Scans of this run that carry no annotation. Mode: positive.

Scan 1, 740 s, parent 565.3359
peaks <- data.frame(mz = c(98.071, 110.071, 122.070, 198.975, 200.972, 244.032, 246.031, 292.880, 294.878, 296.877, 301.090, 303.089, 322.310, 323.313, 565.336),
  intensity = c(4, 11, 7, 6, 5, 10, 8, 6, 10, 4, 8, 7, 100, 19, 57))

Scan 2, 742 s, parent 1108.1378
peaks <- data.frame(mz = c(95.060, 98.071, 110.071, 112.086, 122.071, 124.086, 127.097, 137.081, 141.113, 151.097, 376.932, 422.937, 743.267, 769.245, 1104.135, 1105.134, 1106.138, 1108.138),
  intensity = c(13, 27, 100, 49, 11, 45, 68, 9, 70, 16, 15, 11, 7, 13, 14, 16, 67, 89))

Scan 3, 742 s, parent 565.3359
peaks <- data.frame(mz = c(95.084, 98.071, 110.070, 122.071, 127.097, 198.974, 200.973, 242.970, 244.032, 246.029, 292.879, 294.878, 296.876, 301.090, 303.089, 322.309, 323.313, 565.335),
  intensity = c(3, 12, 35, 4, 8, 5, 5, 3, 11, 9, 10, 22, 17, 8, 8, 100, 24, 57))

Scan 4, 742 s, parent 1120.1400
peaks <- data.frame(mz = c(98.071, 110.071, 111.074, 125.081, 127.097, 128.100, 137.081, 374.933, 376.931, 422.936, 698.209, 779.248, 781.245, 783.243, 1116.143, 1117.145, 1118.141, 1120.139),
  intensity = c(26, 100, 5, 10, 84, 5, 9, 4, 6, 4, 4, 4, 7, 4, 7, 5, 42, 68))

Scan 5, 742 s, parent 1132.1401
peaks <- data.frame(mz = c(98.071, 110.071, 111.074, 122.071, 125.081, 127.097, 128.100, 137.081, 139.097, 374.932, 376.932, 422.936, 791.249, 793.245, 1128.143, 1129.146, 1130.142, 1132.140),
  intensity = c(23, 100, 5, 30, 8, 77, 4, 9, 18, 5, 8, 4, 3, 5, 6, 3, 26, 42))

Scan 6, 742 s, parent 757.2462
peaks <- data.frame(mz = c(110.071, 127.097, 153.076, 184.072, 296.294, 297.297, 459.961, 461.959, 463.957, 755.247, 757.246),
  intensity = c(100, 6, 15, 27, 99, 20, 12, 15, 8, 30, 58))

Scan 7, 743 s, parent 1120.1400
peaks <- data.frame(mz = c(98.071, 110.071, 111.074, 125.082, 127.097, 128.099, 137.081, 376.931, 422.936, 698.209, 755.267, 779.247, 781.246, 783.244, 1116.142, 1117.146, 1118.140, 1120.139),
  intensity = c(29, 100, 5, 9, 86, 5, 9, 7, 4, 4, 4, 4, 9, 5, 8, 5, 46, 73))

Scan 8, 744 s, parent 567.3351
peaks <- data.frame(mz = c(98.071, 110.071, 122.070, 127.097, 139.097, 198.973, 200.973, 244.032, 246.030, 292.880, 294.878, 296.876, 301.090, 303.088, 322.309, 323.313, 565.335, 567.334),
  intensity = c(5, 14, 7, 4, 5, 3, 5, 9, 9, 9, 14, 6, 8, 8, 100, 22, 51, 57))

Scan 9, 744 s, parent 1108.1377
peaks <- data.frame(mz = c(95.060, 98.071, 110.071, 112.086, 122.070, 124.086, 125.082, 127.097, 137.082, 141.113, 151.097, 376.931, 422.936, 769.245, 1104.136, 1105.135, 1106.137, 1108.138),
  intensity = c(13, 26, 100, 48, 7, 27, 8, 80, 9, 34, 10, 13, 9, 9, 12, 12, 50, 73))

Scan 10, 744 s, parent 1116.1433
peaks <- data.frame(mz = c(98.071, 110.070, 111.073, 125.082, 127.097, 128.100, 137.081, 374.933, 376.931, 420.939, 422.935, 696.211, 698.207, 753.269, 755.266, 779.247, 781.246, 1116.141),
  intensity = c(27, 100, 4, 8, 81, 3, 9, 5, 6, 3, 3, 3, 4, 3, 3, 7, 8, 20))

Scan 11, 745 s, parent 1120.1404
peaks <- data.frame(mz = c(98.071, 110.071, 111.074, 125.082, 127.097, 128.100, 137.082, 376.932, 422.937, 698.210, 779.249, 781.248, 782.251, 783.247, 1116.145, 1117.148, 1118.143, 1120.141),
  intensity = c(28, 100, 6, 9, 84, 4, 9, 6, 4, 4, 4, 10, 4, 4, 8, 5, 47, 74))

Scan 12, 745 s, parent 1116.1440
peaks <- data.frame(mz = c(98.071, 110.071, 111.074, 125.082, 127.097, 128.100, 137.081, 374.934, 376.931, 420.939, 422.937, 531.019, 696.211, 698.210, 755.268, 779.249, 781.247, 1116.143),
  intensity = c(27, 100, 4, 10, 80, 3, 10, 5, 6, 3, 4, 3, 3, 4, 3, 7, 8, 19))

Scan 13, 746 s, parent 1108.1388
peaks <- data.frame(mz = c(95.060, 98.071, 110.071, 112.087, 124.086, 125.082, 127.097, 137.082, 141.113, 151.097, 374.933, 376.931, 422.937, 769.246, 1104.140, 1105.136, 1106.141, 1108.140),
  intensity = c(7, 25, 100, 32, 16, 8, 80, 9, 25, 7, 6, 12, 6, 7, 7, 8, 40, 63))

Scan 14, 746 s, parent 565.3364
peaks <- data.frame(mz = c(98.071, 110.071, 111.073, 127.097, 198.974, 200.973, 244.033, 246.030, 292.880, 294.878, 296.877, 301.091, 303.089, 322.310, 323.313, 562.072, 562.573, 565.337),
  intensity = c(12, 35, 4, 9, 5, 5, 9, 9, 6, 16, 27, 7, 7, 100, 18, 4, 6, 55))

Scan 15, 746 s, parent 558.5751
peaks <- data.frame(mz = c(98.071, 110.071, 111.074, 127.097, 240.973, 242.971, 291.854, 292.880, 294.878, 295.882, 296.876, 310.310, 319.877, 321.888, 545.062, 555.335, 556.337, 558.577),
  intensity = c(31, 100, 6, 34, 9, 10, 9, 43, 75, 6, 28, 13, 5, 6, 5, 21, 13, 6))

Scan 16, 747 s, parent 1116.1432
peaks <- data.frame(mz = c(98.071, 110.071, 111.074, 125.082, 127.097, 128.100, 137.082, 374.934, 376.931, 420.939, 422.936, 696.212, 698.210, 755.270, 779.249, 781.247, 1112.139, 1116.144),
  intensity = c(26, 100, 4, 9, 81, 3, 9, 5, 6, 3, 3, 3, 4, 3, 6, 9, 3, 19))

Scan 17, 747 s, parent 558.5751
peaks <- data.frame(mz = c(98.071, 110.071, 111.074, 127.097, 137.081, 240.973, 242.970, 289.857, 291.856, 292.880, 294.879, 295.883, 296.876, 310.310, 321.888, 555.335, 556.338, 558.576),
  intensity = c(27, 100, 5, 32, 5, 8, 9, 5, 9, 40, 76, 6, 31, 16, 5, 23, 12, 5))

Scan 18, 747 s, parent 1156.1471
peaks <- data.frame(mz = c(98.071, 110.071, 111.074, 124.050, 125.082, 126.085, 127.097, 128.100, 137.082, 140.081, 157.108, 376.932, 422.938, 817.250, 1152.149, 1153.147, 1154.145, 1156.144),
  intensity = c(29, 100, 5, 4, 59, 4, 84, 4, 10, 14, 4, 8, 4, 5, 5, 4, 30, 51))

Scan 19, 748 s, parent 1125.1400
peaks <- data.frame(mz = c(98.071, 110.071, 111.074, 125.082, 127.097, 128.100, 137.082, 376.932, 378.930, 422.937, 781.248, 782.250, 783.249, 1120.143, 1121.144, 1122.140, 1123.143, 1125.142),
  intensity = c(28, 100, 7, 9, 76, 6, 9, 6, 6, 4, 4, 3, 5, 7, 39, 75, 39, 11))

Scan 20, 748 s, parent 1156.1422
peaks <- data.frame(mz = c(98.071, 110.071, 111.073, 124.050, 125.081, 127.097, 128.099, 137.081, 140.081, 376.931, 378.930, 422.936, 817.245, 819.246, 1152.145, 1153.146, 1154.143, 1156.142),
  intensity = c(25, 100, 5, 3, 48, 82, 4, 10, 10, 7, 4, 5, 5, 3, 6, 3, 32, 53))

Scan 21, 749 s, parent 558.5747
peaks <- data.frame(mz = c(98.071, 110.071, 111.074, 127.097, 240.973, 242.971, 291.854, 292.880, 294.878, 296.876, 310.310, 311.314, 321.887, 332.858, 391.126, 555.334, 556.336, 558.575),
  intensity = c(32, 100, 5, 34, 11, 9, 6, 47, 80, 28, 19, 6, 6, 5, 5, 34, 18, 10))

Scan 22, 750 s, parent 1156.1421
peaks <- data.frame(mz = c(98.071, 110.071, 111.074, 124.050, 125.082, 127.097, 128.099, 137.081, 140.081, 376.932, 378.929, 422.937, 817.247, 819.245, 1152.145, 1153.149, 1154.144, 1156.142),
  intensity = c(24, 100, 5, 3, 33, 75, 4, 9, 6, 7, 3, 5, 6, 3, 6, 4, 30, 49))

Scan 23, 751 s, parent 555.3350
peaks <- data.frame(mz = c(98.071, 104.106, 110.071, 127.097, 184.073, 244.032, 246.030, 292.880, 294.877, 296.877, 301.089, 303.088, 310.310, 311.314, 552.402, 553.336, 553.404, 555.334),
  intensity = c(13, 27, 46, 15, 45, 13, 12, 35, 40, 11, 13, 12, 100, 22, 32, 84, 13, 86))

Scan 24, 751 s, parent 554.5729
peaks <- data.frame(mz = c(98.071, 104.107, 110.071, 112.086, 127.097, 184.073, 244.033, 246.030, 292.880, 294.878, 296.877, 301.090, 303.089, 310.310, 311.313, 552.402, 552.572, 554.572),
  intensity = c(9, 26, 30, 8, 13, 51, 12, 16, 22, 29, 12, 10, 11, 100, 19, 38, 6, 16))

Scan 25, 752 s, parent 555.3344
peaks <- data.frame(mz = c(98.071, 104.107, 110.071, 127.097, 184.072, 244.033, 246.030, 292.880, 294.878, 296.876, 301.091, 303.088, 310.309, 311.313, 552.402, 553.336, 553.573, 555.334),
  intensity = c(19, 12, 51, 11, 28, 8, 9, 37, 49, 19, 7, 12, 100, 24, 18, 49, 7, 54))

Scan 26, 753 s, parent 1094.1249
peaks <- data.frame(mz = c(95.060, 98.071, 110.071, 112.086, 125.081, 127.097, 137.082, 374.932, 376.930, 378.929, 422.938, 1091.130, 1092.128, 1094.125),
  intensity = c(25, 27, 100, 89, 7, 72, 6, 5, 10, 8, 6, 7, 21, 38))

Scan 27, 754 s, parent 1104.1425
peaks <- data.frame(mz = c(95.060, 98.071, 109.063, 110.071, 111.073, 112.086, 125.082, 127.097, 128.100, 137.082, 374.934, 376.931, 420.940, 422.937, 686.212, 767.250, 769.248, 1104.144),
  intensity = c(4, 28, 3, 100, 4, 17, 8, 78, 3, 10, 6, 7, 4, 4, 4, 6, 7, 18))

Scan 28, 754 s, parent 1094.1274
peaks <- data.frame(mz = c(95.060, 98.071, 110.071, 112.086, 113.089, 125.081, 127.097, 137.081, 374.935, 376.930, 422.937, 516.005, 1091.133, 1092.128, 1094.129),
  intensity = c(24, 19, 71, 100, 5, 5, 49, 5, 5, 11, 5, 8, 10, 19, 29))

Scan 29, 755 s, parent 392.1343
peaks <- data.frame(mz = c(98.071, 109.063, 110.071, 111.074, 153.078, 259.013, 260.012, 261.011, 322.311, 392.135),
  intensity = c(4, 4, 100, 6, 4, 5, 11, 4, 4, 51))

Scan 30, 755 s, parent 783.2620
peaks <- data.frame(mz = c(98.071, 110.071, 111.073, 127.097, 153.077, 184.072, 322.310, 323.313, 324.319, 459.962, 461.960, 462.962, 463.958, 519.018, 781.266, 783.264),
  intensity = c(2, 99, 5, 7, 16, 2, 100, 22, 2, 12, 24, 4, 11, 3, 29, 62))

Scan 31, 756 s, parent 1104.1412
peaks <- data.frame(mz = c(98.071, 109.063, 110.071, 111.074, 112.086, 125.082, 127.097, 128.100, 137.082, 374.933, 376.931, 420.940, 422.937, 684.211, 686.211, 767.249, 769.248, 1104.145),
  intensity = c(26, 3, 100, 4, 10, 8, 84, 4, 8, 6, 7, 4, 4, 3, 3, 6, 8, 17))

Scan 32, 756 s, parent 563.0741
peaks <- data.frame(mz = c(98.071, 110.071, 111.074, 127.097, 137.082, 240.973, 242.971, 291.855, 292.881, 294.879, 295.881, 296.877, 321.888, 322.310, 560.076, 560.574, 561.074, 561.574),
  intensity = c(31, 100, 6, 33, 5, 8, 9, 9, 23, 76, 8, 46, 6, 6, 11, 42, 30, 38))

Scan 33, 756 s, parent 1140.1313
peaks <- data.frame(mz = c(110.071, 112.050, 122.071, 124.050, 125.053, 127.097, 139.097, 141.077, 374.935, 375.938, 376.932, 377.935, 378.931, 422.937, 715.827, 1108.108, 1138.136, 1140.134),
  intensity = c(7, 6, 9, 100, 6, 4, 6, 15, 22, 4, 56, 8, 21, 8, 4, 4, 10, 13))

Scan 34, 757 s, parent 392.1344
peaks <- data.frame(mz = c(98.071, 110.071, 111.074, 127.097, 153.077, 259.013, 260.012, 261.011, 322.310, 392.135),
  intensity = c(4, 100, 5, 3, 5, 6, 11, 6, 5, 43))

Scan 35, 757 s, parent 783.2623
peaks <- data.frame(mz = c(98.070, 110.071, 111.074, 127.097, 153.076, 322.309, 323.313, 324.317, 459.961, 460.962, 461.958, 462.961, 463.956, 519.018, 781.264, 783.262),
  intensity = c(2, 99, 5, 4, 17, 100, 22, 2, 11, 2, 24, 4, 11, 3, 30, 62))

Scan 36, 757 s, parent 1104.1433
peaks <- data.frame(mz = c(98.071, 109.063, 110.071, 111.073, 112.087, 125.081, 127.097, 128.100, 137.081, 374.933, 376.932, 420.938, 422.936, 686.209, 743.269, 767.249, 769.247, 1104.144),
  intensity = c(27, 3, 100, 4, 7, 8, 83, 4, 8, 6, 7, 4, 5, 3, 3, 6, 8, 16))

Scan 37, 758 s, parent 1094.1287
peaks <- data.frame(mz = c(95.060, 98.071, 110.071, 112.086, 113.088, 122.071, 127.097, 374.933, 376.931, 378.931, 422.937, 516.006, 518.004, 1091.129, 1092.131, 1094.128),
  intensity = c(25, 7, 34, 100, 6, 5, 34, 3, 8, 4, 4, 7, 4, 10, 11, 18))

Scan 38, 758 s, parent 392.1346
peaks <- data.frame(mz = c(98.071, 109.062, 110.071, 111.075, 127.097, 259.013, 260.012, 261.012, 322.310, 392.134),
  intensity = c(4, 4, 100, 6, 5, 4, 9, 5, 5, 49))

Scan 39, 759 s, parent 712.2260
peaks <- data.frame(mz = c(98.071, 110.071, 127.097, 137.082, 305.911, 307.910, 461.997, 710.227, 712.226),
  intensity = c(37, 100, 48, 7, 4, 6, 5, 20, 43))

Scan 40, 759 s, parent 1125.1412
peaks <- data.frame(mz = c(98.071, 109.063, 110.071, 111.074, 125.082, 127.097, 128.100, 137.082, 376.931, 378.930, 424.935, 781.248, 783.246, 1120.142, 1121.144, 1122.140, 1123.142, 1125.142),
  intensity = c(29, 3, 100, 8, 8, 76, 7, 8, 6, 6, 3, 4, 6, 6, 38, 75, 38, 10))

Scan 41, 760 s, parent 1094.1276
peaks <- data.frame(mz = c(95.060, 98.071, 110.071, 112.086, 113.089, 127.097, 376.931, 378.929, 422.938, 516.006, 1091.132, 1092.130, 1094.129),
  intensity = c(30, 10, 31, 100, 6, 29, 7, 4, 6, 6, 8, 12, 18))

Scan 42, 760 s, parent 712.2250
peaks <- data.frame(mz = c(98.071, 110.071, 111.073, 127.098, 137.081, 305.913, 307.909, 309.908, 461.997, 710.229, 712.227),
  intensity = c(34, 100, 3, 42, 7, 4, 6, 3, 6, 15, 31))

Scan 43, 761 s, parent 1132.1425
peaks <- data.frame(mz = c(98.071, 110.071, 122.072, 124.087, 125.082, 127.097, 128.100, 137.082, 141.113, 374.934, 376.932, 422.939, 793.251, 795.252, 1128.143, 1129.149, 1130.146, 1132.144),
  intensity = c(21, 100, 4, 7, 10, 81, 4, 9, 13, 5, 7, 4, 5, 4, 4, 4, 22, 37))

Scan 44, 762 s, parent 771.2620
peaks <- data.frame(mz = c(110.071, 111.073, 127.097, 153.077, 184.074, 310.310, 311.313, 459.960, 461.960, 463.957, 769.266, 771.263),
  intensity = c(100, 5, 7, 14, 9, 95, 21, 13, 23, 11, 31, 57))

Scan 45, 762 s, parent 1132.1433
peaks <- data.frame(mz = c(98.071, 110.071, 111.073, 124.086, 125.082, 127.097, 128.100, 137.081, 141.113, 374.932, 376.932, 422.936, 793.247, 1128.143, 1130.142, 1132.143),
  intensity = c(22, 100, 7, 6, 8, 75, 5, 7, 11, 4, 7, 3, 5, 3, 22, 39))

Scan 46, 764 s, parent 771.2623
peaks <- data.frame(mz = c(110.071, 111.074, 127.097, 153.076, 184.073, 310.310, 311.314, 459.963, 461.959, 462.965, 463.958, 769.265, 771.263),
  intensity = c(100, 5, 6, 18, 8, 87, 19, 10, 24, 4, 11, 30, 62))

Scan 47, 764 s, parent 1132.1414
peaks <- data.frame(mz = c(98.071, 110.071, 111.074, 124.087, 125.082, 127.097, 128.100, 137.082, 141.113, 374.936, 376.933, 422.937, 793.252, 795.250, 1128.143, 1130.144, 1132.145),
  intensity = c(26, 100, 6, 4, 7, 74, 4, 8, 11, 3, 7, 4, 5, 4, 5, 24, 41))

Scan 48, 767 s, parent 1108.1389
peaks <- data.frame(mz = c(98.071, 109.063, 110.071, 111.074, 125.082, 127.097, 128.100, 137.082, 376.931, 422.937, 686.210, 767.249, 769.248, 771.247, 1104.146, 1105.149, 1106.144, 1108.142),
  intensity = c(31, 4, 100, 6, 9, 82, 4, 10, 6, 4, 5, 4, 9, 4, 7, 5, 40, 64))

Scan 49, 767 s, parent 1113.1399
peaks <- data.frame(mz = c(98.071, 110.071, 111.074, 125.082, 127.097, 128.100, 137.082, 376.931, 378.930, 422.937, 769.248, 770.251, 771.247, 1108.142, 1109.144, 1110.140, 1111.142, 1113.142),
  intensity = c(28, 100, 7, 8, 75, 6, 8, 6, 5, 4, 4, 3, 6, 6, 36, 68, 36, 9))

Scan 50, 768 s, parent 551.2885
peaks <- data.frame(mz = c(98.071, 110.071, 127.098, 184.073, 225.951, 240.972, 242.971, 289.857, 291.855, 292.881, 293.885, 294.879, 296.877, 321.888, 533.279, 534.283, 538.062, 551.290),
  intensity = c(34, 100, 29, 6, 8, 11, 7, 6, 9, 67, 8, 86, 19, 6, 17, 6, 8, 21))

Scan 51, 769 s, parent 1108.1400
peaks <- data.frame(mz = c(98.071, 110.071, 111.074, 125.082, 127.097, 128.100, 137.082, 376.932, 422.937, 686.210, 743.269, 767.250, 769.248, 771.247, 1104.145, 1105.147, 1106.143, 1108.142),
  intensity = c(28, 100, 5, 9, 79, 4, 9, 6, 4, 4, 4, 4, 8, 4, 6, 4, 38, 61))

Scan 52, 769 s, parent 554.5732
peaks <- data.frame(mz = c(98.071, 110.071, 127.098, 137.081, 240.972, 242.971, 291.855, 292.880, 294.878, 295.883, 296.876, 310.310, 321.889, 533.280, 538.063, 551.289, 552.574, 554.574),
  intensity = c(29, 100, 30, 5, 10, 10, 8, 38, 72, 6, 32, 6, 5, 8, 5, 5, 7, 40))

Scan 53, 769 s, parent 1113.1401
peaks <- data.frame(mz = c(98.071, 110.071, 111.074, 125.082, 127.097, 128.100, 137.082, 376.931, 378.930, 422.937, 424.935, 769.246, 771.246, 1108.142, 1109.144, 1110.140, 1111.142, 1113.141),
  intensity = c(29, 100, 9, 7, 73, 6, 8, 6, 6, 3, 4, 3, 5, 5, 33, 63, 33, 9))

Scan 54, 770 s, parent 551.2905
peaks <- data.frame(mz = c(98.071, 110.071, 127.098, 184.072, 225.951, 240.973, 291.855, 292.880, 293.885, 294.878, 295.882, 296.877, 310.309, 533.278, 534.284, 537.064, 538.064, 551.290),
  intensity = c(34, 100, 25, 11, 8, 13, 8, 57, 6, 82, 6, 19, 8, 20, 6, 8, 9, 22))

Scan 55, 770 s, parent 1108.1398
peaks <- data.frame(mz = c(98.071, 109.063, 110.071, 111.073, 125.082, 127.097, 128.100, 137.082, 376.932, 422.937, 686.211, 767.250, 769.249, 771.247, 1104.145, 1105.148, 1106.144, 1108.141),
  intensity = c(28, 4, 100, 5, 8, 80, 4, 8, 6, 4, 4, 4, 8, 4, 6, 4, 36, 58))

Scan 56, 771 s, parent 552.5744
peaks <- data.frame(mz = c(98.071, 104.107, 110.071, 127.097, 184.072, 240.973, 242.971, 289.857, 291.856, 292.880, 294.878, 296.876, 310.311, 332.858, 531.018, 533.279, 534.280, 552.577),
  intensity = c(23, 5, 100, 31, 8, 8, 10, 5, 8, 49, 83, 31, 7, 7, 5, 18, 7, 9))

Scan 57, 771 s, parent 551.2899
peaks <- data.frame(mz = c(98.071, 110.071, 127.097, 184.073, 225.949, 240.973, 289.858, 291.856, 292.881, 293.885, 294.878, 296.876, 306.878, 533.279, 534.282, 537.062, 538.064, 551.290),
  intensity = c(39, 100, 24, 9, 8, 11, 6, 7, 54, 6, 73, 18, 6, 19, 8, 6, 8, 20))

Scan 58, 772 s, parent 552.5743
peaks <- data.frame(mz = c(98.071, 110.071, 127.097, 137.082, 184.073, 240.972, 242.972, 289.856, 291.855, 292.881, 294.878, 296.875, 310.310, 321.888, 533.279, 534.283, 538.062, 552.576),
  intensity = c(32, 100, 37, 7, 12, 13, 13, 6, 10, 50, 81, 31, 7, 7, 23, 9, 6, 7))

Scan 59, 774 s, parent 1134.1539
peaks <- data.frame(mz = c(98.071, 110.071, 111.074, 124.087, 125.082, 127.097, 128.100, 137.081, 141.113, 374.933, 376.932, 378.928, 422.937, 793.265, 795.263, 1130.159, 1132.157, 1134.156),
  intensity = c(28, 100, 6, 6, 12, 80, 5, 9, 9, 4, 7, 4, 5, 4, 8, 6, 36, 59))

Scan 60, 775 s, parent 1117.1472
peaks <- data.frame(mz = c(95.060, 98.071, 110.071, 112.086, 113.090, 122.071, 125.082, 127.097, 137.082, 374.934, 376.932, 378.930, 420.940, 422.937, 514.009, 516.006, 1113.142, 1117.150),
  intensity = c(22, 12, 50, 100, 4, 4, 3, 40, 4, 7, 10, 3, 4, 4, 4, 6, 5, 11))

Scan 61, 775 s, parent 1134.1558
peaks <- data.frame(mz = c(98.071, 110.071, 111.073, 125.082, 127.097, 128.100, 137.081, 376.931, 422.937, 712.226, 793.265, 795.263, 796.267, 797.262, 1130.160, 1131.163, 1132.158, 1134.157),
  intensity = c(28, 100, 5, 9, 82, 4, 9, 7, 4, 4, 4, 9, 4, 4, 7, 4, 40, 65))

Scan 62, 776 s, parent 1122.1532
peaks <- data.frame(mz = c(95.060, 98.071, 110.071, 112.086, 124.086, 125.081, 127.097, 128.100, 137.082, 141.113, 376.931, 378.928, 422.937, 783.261, 1118.151, 1119.149, 1120.154, 1122.155),
  intensity = c(16, 29, 100, 62, 6, 9, 84, 5, 8, 6, 11, 5, 7, 8, 11, 16, 45, 58))

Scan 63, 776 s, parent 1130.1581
peaks <- data.frame(mz = c(98.071, 109.063, 110.071, 111.074, 125.081, 127.097, 128.100, 137.082, 374.934, 376.932, 420.938, 422.937, 531.018, 712.225, 769.284, 793.265, 795.263, 1130.161),
  intensity = c(26, 3, 100, 4, 8, 82, 4, 9, 5, 6, 3, 4, 3, 4, 3, 6, 7, 21))

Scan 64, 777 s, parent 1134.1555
peaks <- data.frame(mz = c(98.071, 110.071, 111.074, 125.082, 127.097, 128.100, 137.082, 376.932, 422.937, 712.226, 793.265, 795.264, 796.267, 797.263, 1130.161, 1131.164, 1132.160, 1134.158),
  intensity = c(30, 100, 5, 10, 81, 5, 9, 7, 4, 4, 4, 10, 4, 5, 8, 6, 49, 78))

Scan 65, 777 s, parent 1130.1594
peaks <- data.frame(mz = c(98.071, 109.063, 110.071, 111.074, 125.082, 127.097, 128.100, 137.082, 374.934, 376.932, 420.940, 422.937, 710.229, 712.226, 769.285, 793.266, 795.264, 1130.161),
  intensity = c(27, 3, 100, 4, 9, 81, 3, 8, 5, 7, 3, 4, 3, 4, 3, 7, 10, 20))

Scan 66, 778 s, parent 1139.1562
peaks <- data.frame(mz = c(98.071, 109.063, 110.071, 111.074, 125.082, 127.097, 128.100, 137.082, 376.931, 378.930, 795.264, 796.266, 797.263, 1134.159, 1135.161, 1136.157, 1137.160, 1139.158),
  intensity = c(29, 3, 100, 8, 9, 76, 6, 8, 6, 6, 4, 4, 6, 8, 43, 81, 44, 12))

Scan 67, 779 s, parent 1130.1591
peaks <- data.frame(mz = c(98.071, 110.071, 111.074, 125.082, 127.097, 128.100, 137.082, 374.934, 376.932, 420.939, 422.937, 531.018, 710.228, 712.228, 769.284, 793.266, 795.264, 1130.161),
  intensity = c(24, 100, 4, 9, 82, 4, 9, 5, 7, 3, 4, 3, 3, 4, 4, 7, 9, 22))

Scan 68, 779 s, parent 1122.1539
peaks <- data.frame(mz = c(95.060, 98.071, 110.071, 111.073, 112.087, 124.086, 125.082, 127.097, 128.100, 137.081, 141.113, 376.932, 422.938, 783.263, 1118.158, 1119.152, 1120.156, 1122.157),
  intensity = c(8, 26, 100, 4, 29, 4, 8, 80, 5, 10, 7, 9, 6, 7, 7, 9, 37, 55))

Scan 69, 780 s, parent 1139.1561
peaks <- data.frame(mz = c(98.071, 110.071, 111.074, 125.082, 127.097, 128.100, 137.082, 376.932, 378.930, 422.937, 795.263, 796.268, 797.263, 1134.159, 1135.160, 1136.157, 1137.159, 1139.157),
  intensity = c(27, 100, 7, 8, 73, 7, 9, 6, 6, 4, 5, 4, 6, 8, 46, 84, 47, 13))

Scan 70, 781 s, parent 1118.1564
peaks <- data.frame(mz = c(95.060, 98.071, 109.063, 110.071, 111.074, 112.086, 125.082, 127.097, 128.100, 137.082, 374.934, 376.932, 422.937, 700.225, 757.284, 781.263, 783.262, 1118.159),
  intensity = c(4, 27, 4, 100, 4, 18, 9, 85, 4, 8, 6, 8, 5, 4, 3, 6, 8, 21))

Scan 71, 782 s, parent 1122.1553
peaks <- data.frame(mz = c(98.071, 109.063, 110.071, 111.073, 125.082, 127.097, 128.100, 137.081, 376.931, 422.937, 700.225, 781.264, 783.262, 785.261, 1118.159, 1119.161, 1120.158, 1122.156),
  intensity = c(29, 4, 100, 5, 10, 83, 5, 10, 7, 4, 4, 4, 9, 4, 7, 5, 45, 71))

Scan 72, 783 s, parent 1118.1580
peaks <- data.frame(mz = c(98.071, 110.071, 111.074, 112.087, 125.082, 127.097, 128.099, 137.082, 374.933, 376.932, 420.939, 422.937, 698.227, 700.226, 757.284, 781.265, 783.263, 1118.160),
  intensity = c(26, 100, 4, 7, 7, 83, 3, 8, 6, 7, 3, 4, 4, 4, 4, 7, 8, 21))

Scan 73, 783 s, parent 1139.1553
peaks <- data.frame(mz = c(98.071, 109.063, 110.071, 111.074, 125.082, 127.097, 128.100, 137.082, 376.932, 378.930, 424.935, 795.262, 797.262, 1134.158, 1135.160, 1136.156, 1137.159, 1139.158),
  intensity = c(29, 4, 100, 8, 8, 76, 6, 8, 6, 6, 4, 4, 6, 7, 42, 79, 42, 11))

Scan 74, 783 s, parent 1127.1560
peaks <- data.frame(mz = c(98.071, 109.063, 110.071, 111.073, 125.082, 127.097, 128.099, 137.081, 376.931, 378.930, 422.937, 783.263, 785.262, 1122.158, 1123.159, 1124.155, 1125.158, 1127.159),
  intensity = c(27, 3, 100, 7, 8, 79, 5, 9, 6, 4, 4, 3, 5, 5, 36, 64, 34, 9))

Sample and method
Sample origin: Pseudoceratina (sponge)
Setting: Solomon Islands
Material: frozen sponge tissue
Method: C18 reversed phase, positive ESI, Bruker ImpactII Qq-TOF
Extract: dichloromethane-methanol (1:1)
Data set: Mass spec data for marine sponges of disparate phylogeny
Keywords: Marine sponge, Natural products
Accession: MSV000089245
